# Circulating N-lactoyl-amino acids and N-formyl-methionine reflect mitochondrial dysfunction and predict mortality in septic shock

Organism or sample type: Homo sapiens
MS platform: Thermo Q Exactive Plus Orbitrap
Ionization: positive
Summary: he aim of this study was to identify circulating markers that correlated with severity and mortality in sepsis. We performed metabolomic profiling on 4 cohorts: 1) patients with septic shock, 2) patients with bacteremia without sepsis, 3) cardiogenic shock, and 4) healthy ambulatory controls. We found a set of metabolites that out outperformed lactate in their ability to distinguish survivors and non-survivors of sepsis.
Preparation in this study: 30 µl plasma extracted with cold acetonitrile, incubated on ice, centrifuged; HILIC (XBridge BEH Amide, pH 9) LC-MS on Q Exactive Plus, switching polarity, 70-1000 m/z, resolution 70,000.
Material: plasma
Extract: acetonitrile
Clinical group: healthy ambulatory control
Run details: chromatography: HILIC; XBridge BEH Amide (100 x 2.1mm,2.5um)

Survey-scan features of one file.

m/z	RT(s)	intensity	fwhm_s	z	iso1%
319.970	366	3.4e5	6	-	-
336.002	366	3.0e5	6	-	-
624.929	366	2.9e5	18	-	-
439.925	366	2.8e5	16	-	-
542.018	366	2.7e5	6	-	-
152.079	366	2.2e5	6	-	-
542.068	366	2.2e5	9	-	-
712.083	366	1.9e5	6	-	-
313.143	366	1.6e5	9	-	-
418.004	366	1.6e5	5	-	-
149.023	366	1.5e5	20	-	-
552.474	366	1.3e5	7	-	-
460.924	367	4.7e5	22	-	-
548.079	367	4.4e5	7	-	-
791.899	367	4.2e5	16	-	-
346.121	367	2.8e5	5	-	-
428.124	367	2.6e5	6	-	-
460.065	367	2.4e5	6	-	-
378.921	367	2.2e5	17	-	-
340.882	367	2.2e5	8	-	-
610.852	367	2.1e5	9	-	-
624.070	367	1.8e5	5	-	-
938.864	367	1.7e5	13	-	-
598.871	367	1.7e5	16	-	-
408.034	367	1.6e5	6	-	-
74.060	367	1.5e5	9	-	-
792.399	367	1.4e5	14	-	-
615.912	368	7.4e5	14	-	-
586.891	368	7.3e5	18	-	-
520.919	368	6.9e5	18	-	-
492.907	368	6.3e5	16	-	-
627.892	368	4.2e5	16	-	-
709.895	368	4.0e5	15	-	-
105.005	368	3.3e5	17	-	-
680.874	368	3.2e5	10	-	-
481.428	368	2.8e5	17	-	-
400.903	368	2.2e5	21	-	-
463.886	368	2.0e5	16	-	-
730.893	368	1.4e5	14	-	-
779.918	370	8.6e5	8	1	21
668.894	370	8.1e5	21	-	-
90.977	370	6.9e5	17	-	-
504.888	370	6.0e5	13	-	-
686.435	370	5.5e5	10	-	-
602.922	370	5.0e5	17	-	-
873.901	370	3.6e5	15	-	-
955.904	370	3.3e5	9	-	-
178.009	370	3.1e5	8	-	-
251.983	370	3.1e5	33	-	-
278.944	370	3.0e5	34	-	-
545.889	370	3.0e5	18	-	-
961.466	370	2.6e5	8	-	-
451.906	370	2.6e5	13	-	-
657.414	370	2.5e5	16	-	-
821.419	370	2.4e5	20	-	-
885.881	370	2.2e5	15	-	-
616.413	370	2.1e5	16	-	-
459.921	370	1.9e5	17	-	-
123.003	370	1.7e5	16	-	-
633.454	371	8.9e5	9	-	-
551.451	371	8.9e5	8	-	-
518.966	371	7.9e5	16	-	-
438.916	371	7.3e5	22	-	-
728.914	371	6.7e5	13	-	-
78.106	371	4.7e5	7	-	-
809.440	371	3.8e5	10	-	-
984.925	371	3.7e5	22	-	-
563.431	371	3.6e5	11	-	-
926.883	371	3.2e5	14	-	-
199.990	371	3.0e5	7	-	-
762.877	371	2.9e5	11	-	-
486.489	371	2.8e5	8	-	-
542.927	371	2.8e5	23	-	-
774.857	371	2.7e5	14	-	-
780.419	371	2.3e5	18	2	77
967.883	371	2.2e5	10	-	-
308.990	371	2.0e5	9	-	-
554.942	371	1.9e5	11	-	-
698.416	371	1.8e5	15	-	-
648.890	371	1.8e5	6	-	-
973.447	371	1.8e5	10	-	-
520.944	371	1.7e5	15	-	-
531.961	371	1.6e5	6	-	-
745.655	371	1.5e5	10	-	-
750.896	372	8.8e5	22	-	-
738.916	372	8.8e5	11	-	-
270.977	372	8.5e5	34	-	-
704.953	372	8.4e5	16	-	-
715.457	372	8.2e5	8	2	47
172.980	372	8.1e5	34	-	-
786.953	372	7.8e5	11	-	-
656.913	372	7.3e5	21	-	-
351.024	372	7.3e5	32	-	-
674.456	372	7.1e5	21	-	-
510.449	372	7.0e5	22	-	-
820.920	372	6.7e5	21	-	-
533.909	372	6.4e5	18	-	-
592.452	372	6.3e5	21	2	51
574.910	372	6.2e5	17	-	-
268.975	372	5.7e5	16	-	-
